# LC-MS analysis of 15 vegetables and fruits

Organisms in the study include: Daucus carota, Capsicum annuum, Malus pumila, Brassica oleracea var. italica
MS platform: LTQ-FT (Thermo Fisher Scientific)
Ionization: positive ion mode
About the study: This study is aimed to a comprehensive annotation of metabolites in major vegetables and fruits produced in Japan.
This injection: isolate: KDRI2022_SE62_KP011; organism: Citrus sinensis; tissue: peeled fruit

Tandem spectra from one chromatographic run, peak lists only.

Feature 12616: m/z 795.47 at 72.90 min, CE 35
mz_values <- c(342.15, 343.13, 399.26, 444.31, 454.40, 456.32, 472.29, 473.43, 474.41, 541.31, 542.43, 551.36, 557.40, 569.32, 570.44, 585.50, 654.34, 655.53, 664.43, 665.45, 666.49, 667.52, 670.51, 682.42, 683.47, 698.39, 699.43, 738.36, 750.47, 751.48, 767.47, 768.59, 777.46, 778.48)
intensity_values <- c(18, 3, 8, 2, 3, 6, 3, 11, 3, 12, 4, 2, 2, 37, 15, 3, 7, 4, 5, 3, 4, 2, 3, 100, 44, 8, 4, 3, 4, 5, 89, 54, 48, 23)

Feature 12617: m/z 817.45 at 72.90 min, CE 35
mz_values <- c(563.38, 591.41, 676.44, 677.56, 703.46, 704.46, 705.55, 732.52, 773.56, 789.58, 790.55, 799.54)
intensity_values <- c(3, 2, 18, 6, 4, 7, 3, 3, 3, 100, 36, 5)

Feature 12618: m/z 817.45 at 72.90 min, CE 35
mz_values <- c(563.45, 676.46, 677.48, 703.63, 704.50, 705.48, 732.51, 773.53, 774.57, 789.58, 790.55, 791.55, 799.48, 800.54)
intensity_values <- c(3, 17, 7, 5, 7, 2, 3, 3, 2, 100, 46, 10, 4, 2)

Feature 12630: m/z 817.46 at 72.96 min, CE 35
mz_values <- c(563.36, 676.46, 677.43, 703.66, 704.47, 732.50, 773.59, 789.56, 790.63, 799.55, 800.54)
intensity_values <- c(4, 18, 5, 6, 6, 4, 3, 100, 36, 5, 2)

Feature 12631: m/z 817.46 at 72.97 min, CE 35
mz_values <- c(563.36, 676.50, 677.51, 703.46, 704.48, 705.49, 732.53, 773.58, 789.53, 790.55, 791.53, 799.50, 800.56)
intensity_values <- c(4, 16, 7, 4, 9, 4, 3, 3, 100, 46, 9, 4, 3)

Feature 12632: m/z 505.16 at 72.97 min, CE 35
mz_values <- c(183.80, 185.06, 196.93, 235.38, 253.52, 254.18, 254.84, 282.94, 285.20, 290.84, 299.00, 313.32, 329.23, 335.60, 337.10, 351.33, 353.53, 364.40, 389.67, 391.09, 393.30, 401.21, 403.14, 413.33, 417.28, 431.25, 443.32, 445.32, 447.38, 458.90, 461.53, 471.46, 473.15, 487.25, 489.91, 498.81)
intensity_values <- c(30, 10, 12, 11, 25, 13, 11, 8, 7, 9, 21, 18, 5, 11, 13, 8, 8, 15, 8, 6, 9, 21, 14, 14, 28, 16, 4, 10, 6, 5, 35, 5, 22, 100, 21, 5)

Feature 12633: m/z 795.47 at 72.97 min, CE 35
mz_values <- c(342.12, 343.30, 399.18, 400.27, 444.29, 455.24, 456.29, 457.29, 473.36, 474.33, 541.39, 542.41, 543.48, 569.32, 570.29, 571.34, 654.55, 655.45, 656.58, 665.36, 666.39, 667.48, 681.43, 682.64, 683.46, 684.45, 699.40, 700.46, 750.86, 751.60, 752.60, 768.49, 769.59, 778.46, 779.60)
intensity_values <- c(11, 9, 3, 5, 2, 2, 4, 4, 5, 5, 5, 8, 3, 15, 30, 7, 3, 6, 2, 5, 3, 4, 3, 24, 76, 25, 9, 2, 3, 5, 5, 100, 30, 49, 12)

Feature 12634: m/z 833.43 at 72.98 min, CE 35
mz_values <- c(691.89, 692.54, 693.56, 719.62, 720.47, 748.53, 789.65, 805.49, 806.49, 815.48)
intensity_values <- c(2, 7, 3, 7, 11, 3, 4, 100, 34, 7)

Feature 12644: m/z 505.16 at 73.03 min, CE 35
mz_values <- c(177.33, 181.31, 184.11, 185.09, 195.24, 209.07, 251.03, 253.20, 255.17, 271.17, 282.98, 285.25, 296.75, 304.96, 311.22, 313.16, 326.41, 329.52, 337.23, 357.05, 359.53, 370.04, 392.14, 403.30, 406.94, 417.26, 431.11, 436.24, 443.39, 445.48, 446.85, 460.45, 461.27, 477.54, 482.88, 487.37)
intensity_values <- c(20, 12, 17, 19, 14, 9, 8, 41, 9, 13, 5, 7, 12, 5, 5, 10, 7, 9, 14, 11, 7, 20, 9, 6, 7, 13, 24, 7, 28, 12, 6, 5, 27, 6, 19, 100)

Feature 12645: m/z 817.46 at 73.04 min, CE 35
mz_values <- c(563.45, 676.48, 677.46, 703.49, 704.48, 705.48, 732.47, 773.52, 789.58, 790.57, 791.56, 799.51, 800.52)
intensity_values <- c(3, 17, 7, 5, 9, 3, 4, 4, 100, 45, 8, 4, 2)

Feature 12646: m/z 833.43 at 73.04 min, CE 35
mz_values <- c(692.43, 693.56, 719.42, 720.36, 721.30, 748.38, 789.48, 805.51, 806.57, 815.47, 816.48)
intensity_values <- c(11, 3, 4, 9, 3, 2, 3, 100, 36, 6, 2)

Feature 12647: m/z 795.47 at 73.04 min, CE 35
mz_values <- c(342.11, 343.18, 344.27, 399.22, 400.27, 444.26, 455.39, 456.32, 457.33, 473.25, 474.38, 541.30, 542.46, 543.49, 569.36, 570.35, 571.40, 586.44, 654.40, 655.41, 665.55, 667.50, 682.30, 683.40, 684.41, 699.45, 700.44, 751.51, 752.53, 768.47, 769.49, 778.48, 779.56)
intensity_values <- c(11, 11, 2, 4, 5, 2, 3, 3, 3, 4, 7, 3, 8, 2, 13, 26, 6, 2, 3, 5, 3, 5, 16, 85, 28, 9, 3, 5, 5, 100, 32, 47, 15)

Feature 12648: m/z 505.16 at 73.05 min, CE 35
mz_values <- c(179.16, 253.10, 254.18, 277.20, 290.17, 309.34, 313.38, 315.22, 351.28, 363.44, 404.26, 410.41, 425.14, 442.81, 447.14, 449.23, 450.29, 460.14, 461.53, 462.60, 469.41, 482.69, 487.36, 488.37, 491.08)
intensity_values <- c(3, 100, 85, 3, 3, 3, 3, 2, 3, 4, 2, 4, 8, 3, 4, 2, 7, 3, 4, 3, 2, 6, 16, 14, 2)

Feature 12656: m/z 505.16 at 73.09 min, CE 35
mz_values <- c(147.13, 176.93, 185.26, 209.13, 211.04, 239.72, 253.08, 259.47, 283.24, 285.49, 287.16, 314.97, 357.28, 373.18, 379.36, 387.05, 391.43, 417.45, 426.09, 431.12, 440.68, 443.31, 447.80, 458.66, 460.85, 470.79, 475.26, 482.10, 487.44)
intensity_values <- c(4, 6, 6, 16, 10, 6, 3, 10, 11, 12, 4, 13, 7, 2, 5, 11, 12, 12, 2, 11, 7, 11, 16, 19, 28, 5, 10, 25, 100)

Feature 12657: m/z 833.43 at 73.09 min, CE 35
mz_values <- c(692.35, 693.48, 719.46, 720.42, 721.43, 748.54, 789.54, 805.52, 806.50, 815.51)
intensity_values <- c(11, 3, 5, 8, 3, 3, 4, 100, 28, 6)

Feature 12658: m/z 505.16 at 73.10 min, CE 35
mz_values <- c(253.06, 254.08, 285.17, 312.71, 345.21, 447.38, 449.50, 460.72, 482.86, 486.83, 487.52, 488.51)
intensity_values <- c(97, 100, 3, 2, 2, 3, 3, 2, 2, 2, 3, 4)

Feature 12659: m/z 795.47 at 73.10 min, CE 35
mz_values <- c(342.25, 343.30, 399.28, 400.32, 443.55, 455.36, 456.34, 457.42, 473.27, 474.41, 513.33, 541.43, 542.44, 569.30, 570.34, 571.42, 586.43, 655.44, 656.51, 665.46, 666.38, 667.55, 681.59, 682.62, 683.46, 684.48, 698.73, 699.40, 739.44, 751.42, 752.43, 768.00, 768.60, 769.61, 778.48, 779.58)
intensity_values <- c(13, 10, 4, 6, 2, 3, 5, 4, 5, 7, 2, 4, 10, 17, 32, 8, 3, 8, 2, 4, 3, 4, 3, 27, 86, 30, 3, 7, 3, 8, 6, 17, 100, 34, 55, 17)

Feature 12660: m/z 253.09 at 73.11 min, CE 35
mz_values <- c(102.96, 103.98, 106.85, 129.13, 129.87, 130.88, 150.95, 151.90, 152.99, 154.03, 154.98, 168.02, 168.98, 180.00, 181.12, 185.06, 199.17, 207.13, 211.11, 225.17, 226.14, 227.30, 237.15, 239.10, 240.22)
intensity_values <- c(5, 2, 4, 3, 7, 6, 30, 71, 100, 6, 3, 4, 4, 2, 3, 3, 3, 3, 3, 3, 3, 8, 7, 12, 22)

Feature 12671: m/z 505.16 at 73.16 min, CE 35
mz_values <- c(253.10, 254.06, 313.05, 379.24, 443.30, 447.31, 461.39, 479.11, 487.33, 488.49)
intensity_values <- c(99, 100, 4, 3, 3, 6, 3, 2, 5, 6)

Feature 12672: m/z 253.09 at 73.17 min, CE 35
mz_values <- c(77.83, 102.88, 108.90, 129.87, 130.88, 141.06, 150.88, 151.92, 153.00, 154.00, 155.99, 167.00, 168.11, 169.05, 171.03, 177.22, 181.11, 185.90, 187.18, 195.89, 197.17, 197.99, 198.99, 227.07, 237.20, 238.98, 240.03, 241.00)
intensity_values <- c(3, 4, 3, 11, 7, 5, 41, 100, 90, 9, 2, 12, 2, 4, 4, 3, 7, 4, 3, 3, 5, 8, 17, 15, 2, 2, 68, 5)

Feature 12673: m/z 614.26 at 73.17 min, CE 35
mz_values <- c(253.12, 254.08, 265.31, 309.09, 311.30, 314.30, 340.17, 343.97, 345.25, 349.58, 362.06, 363.08, 381.12, 385.45, 402.21, 405.41, 409.72, 417.59, 425.27, 479.22, 487.52, 512.16, 525.36, 530.38, 538.52, 555.25, 556.36, 568.07, 572.12, 585.22, 591.06, 595.54, 596.21, 596.86, 597.46, 604.81)
intensity_values <- c(19, 16, 12, 10, 10, 23, 16, 22, 17, 19, 17, 22, 9, 9, 8, 8, 29, 100, 29, 10, 59, 14, 10, 14, 8, 7, 11, 41, 9, 16, 11, 37, 81, 23, 17, 38)

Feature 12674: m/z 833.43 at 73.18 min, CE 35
mz_values <- c(692.40, 693.40, 719.46, 720.43, 721.27, 789.55, 805.52, 806.50, 807.59, 815.61, 816.54)
intensity_values <- c(10, 3, 4, 10, 4, 3, 100, 44, 13, 4, 2)

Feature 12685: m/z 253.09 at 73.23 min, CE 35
mz_values <- c(77.05, 96.08, 106.11, 129.76, 142.07, 150.90, 151.92, 153.06, 154.98, 168.09, 179.32, 180.07, 185.34, 197.10, 198.01, 199.05, 210.91, 226.23, 236.46, 238.30, 239.11, 240.22)
intensity_values <- c(3, 2, 4, 15, 3, 74, 100, 9, 5, 4, 4, 6, 7, 4, 14, 3, 4, 19, 9, 4, 21, 2)

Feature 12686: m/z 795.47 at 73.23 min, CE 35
mz_values <- c(342.18, 399.28, 454.24, 456.30, 472.33, 473.29, 541.37, 551.29, 557.44, 568.66, 569.34, 654.51, 664.49, 666.51, 670.45, 680.46, 681.74, 682.41, 698.46, 750.45, 751.61, 767.48, 777.46)
intensity_values <- c(18, 8, 2, 4, 2, 9, 12, 2, 2, 3, 31, 6, 4, 5, 2, 2, 7, 80, 9, 6, 4, 100, 40)

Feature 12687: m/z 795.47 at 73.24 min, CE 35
mz_values <- c(342.20, 343.25, 399.36, 440.38, 454.27, 455.34, 456.28, 473.32, 474.34, 541.39, 542.39, 551.49, 557.44, 569.29, 570.41, 585.34, 654.54, 655.46, 664.42, 665.42, 666.48, 682.38, 683.44, 698.46, 699.43, 738.49, 750.50, 751.51, 767.54, 768.50, 777.47, 778.49)
intensity_values <- c(22, 4, 8, 2, 4, 2, 5, 11, 3, 11, 6, 2, 3, 45, 14, 4, 5, 4, 4, 3, 4, 99, 45, 10, 4, 2, 7, 8, 100, 60, 50, 23)

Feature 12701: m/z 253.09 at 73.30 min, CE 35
mz_values <- c(82.50, 104.70, 117.98, 122.91, 128.87, 130.04, 142.17, 147.95, 150.88, 152.00, 152.89, 154.98, 167.05, 168.02, 180.20, 182.95, 186.09, 194.82, 197.94, 205.99, 210.37, 212.03, 226.10, 227.36, 236.10, 239.04, 240.18)
intensity_values <- c(3, 6, 4, 16, 14, 19, 7, 3, 90, 100, 9, 4, 5, 12, 3, 6, 9, 4, 8, 6, 8, 3, 57, 11, 4, 42, 6)

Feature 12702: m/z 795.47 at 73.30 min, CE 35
mz_values <- c(342.23, 399.40, 443.41, 454.22, 455.77, 456.40, 472.31, 473.34, 512.36, 541.48, 551.40, 568.59, 569.48, 585.44, 625.49, 654.48, 664.44, 666.51, 670.50, 681.17, 682.50, 698.46, 749.77, 750.55, 751.54, 767.63, 777.48)
intensity_values <- c(15, 8, 2, 2, 3, 5, 3, 9, 2, 9, 2, 4, 29, 4, 2, 6, 5, 5, 2, 3, 98, 12, 3, 5, 3, 100, 48)

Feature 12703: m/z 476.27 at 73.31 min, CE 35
mz_values <- c(335.29, 458.27)
intensity_values <- c(100, 5)

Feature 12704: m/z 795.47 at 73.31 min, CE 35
mz_values <- c(342.22, 343.23, 399.27, 444.31, 454.20, 455.28, 456.23, 472.21, 473.32, 474.38, 541.44, 542.56, 551.30, 569.40, 570.37, 585.47, 654.43, 655.55, 664.43, 665.54, 666.47, 667.48, 680.49, 682.42, 683.42, 698.42, 699.50, 750.49, 751.56, 767.50, 768.49, 777.51, 778.47)
intensity_values <- c(19, 3, 6, 3, 2, 3, 4, 2, 9, 2, 8, 3, 3, 39, 12, 2, 7, 3, 5, 2, 5, 2, 2, 89, 35, 8, 4, 4, 5, 100, 41, 48, 18)

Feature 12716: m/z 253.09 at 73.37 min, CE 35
mz_values <- c(103.13, 129.05, 129.88, 147.10, 150.93, 151.91, 153.07, 168.10, 170.07, 180.16, 183.11, 184.07, 185.96, 197.24, 198.02, 212.15, 225.12, 226.01, 227.32, 235.81, 236.86, 238.11, 239.02, 253.03)
intensity_values <- c(4, 3, 11, 2, 100, 84, 5, 3, 5, 2, 5, 2, 10, 12, 18, 5, 6, 15, 4, 3, 5, 9, 33, 9)

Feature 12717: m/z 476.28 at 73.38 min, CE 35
mz_values <- c(335.23, 458.29)
intensity_values <- c(100, 4)

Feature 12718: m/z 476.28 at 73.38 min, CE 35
mz_values <- c(335.31, 336.26, 458.25, 459.30)
intensity_values <- c(52, 100, 2, 5)

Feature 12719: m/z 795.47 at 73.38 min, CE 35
mz_values <- c(342.17, 399.34, 454.32, 456.15, 472.29, 473.36, 541.41, 551.49, 557.27, 568.14, 569.43, 585.38, 654.55, 664.46, 666.56, 670.41, 680.57, 681.78, 682.50, 698.41, 750.53, 751.53, 767.54, 777.48)
intensity_values <- c(19, 8, 2, 7, 2, 8, 11, 2, 3, 3, 35, 3, 5, 7, 4, 3, 3, 8, 91, 9, 5, 4, 100, 45)

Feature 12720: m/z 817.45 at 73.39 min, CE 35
mz_values <- c(563.46, 591.40, 676.51, 677.50, 703.59, 704.46, 705.50, 732.56, 773.58, 789.59, 790.67, 799.52, 800.62)
intensity_values <- c(3, 3, 18, 5, 4, 7, 2, 3, 3, 100, 36, 5, 3)

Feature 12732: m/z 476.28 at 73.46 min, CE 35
mz_values <- c(335.35, 458.20)
intensity_values <- c(100, 4)

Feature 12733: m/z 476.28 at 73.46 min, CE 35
mz_values <- c(335.35, 336.25, 459.30)
intensity_values <- c(42, 100, 5)

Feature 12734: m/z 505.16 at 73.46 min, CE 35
mz_values <- c(175.04, 180.97, 239.09, 245.97, 253.16, 263.38, 283.00, 284.86, 290.98, 300.46, 311.55, 333.28, 336.27, 357.27, 365.32, 371.14, 379.58, 405.74, 411.05, 417.26, 419.51, 421.13, 431.18, 440.06, 443.42, 446.17, 447.19, 459.26, 462.40, 465.37, 469.39, 471.34, 477.68, 486.48, 487.42, 504.87)
intensity_values <- c(13, 13, 29, 14, 28, 16, 43, 25, 26, 33, 17, 23, 25, 19, 16, 14, 16, 18, 40, 60, 26, 43, 13, 16, 42, 22, 25, 26, 18, 18, 31, 21, 17, 100, 90, 25)

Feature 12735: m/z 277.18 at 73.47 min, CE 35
mz_values <- c(235.14)
intensity_values <- c(100)

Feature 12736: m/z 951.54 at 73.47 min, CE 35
mz_values <- c(335.23, 404.25, 476.20, 533.33, 662.21, 749.35, 859.15, 872.18, 890.38, 914.80, 932.47, 933.41, 934.40)
intensity_values <- c(84, 5, 100, 11, 3, 9, 20, 12, 4, 4, 8, 6, 9)

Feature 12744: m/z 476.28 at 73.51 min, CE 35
mz_values <- c(335.37, 336.28, 459.27)
intensity_values <- c(46, 100, 5)
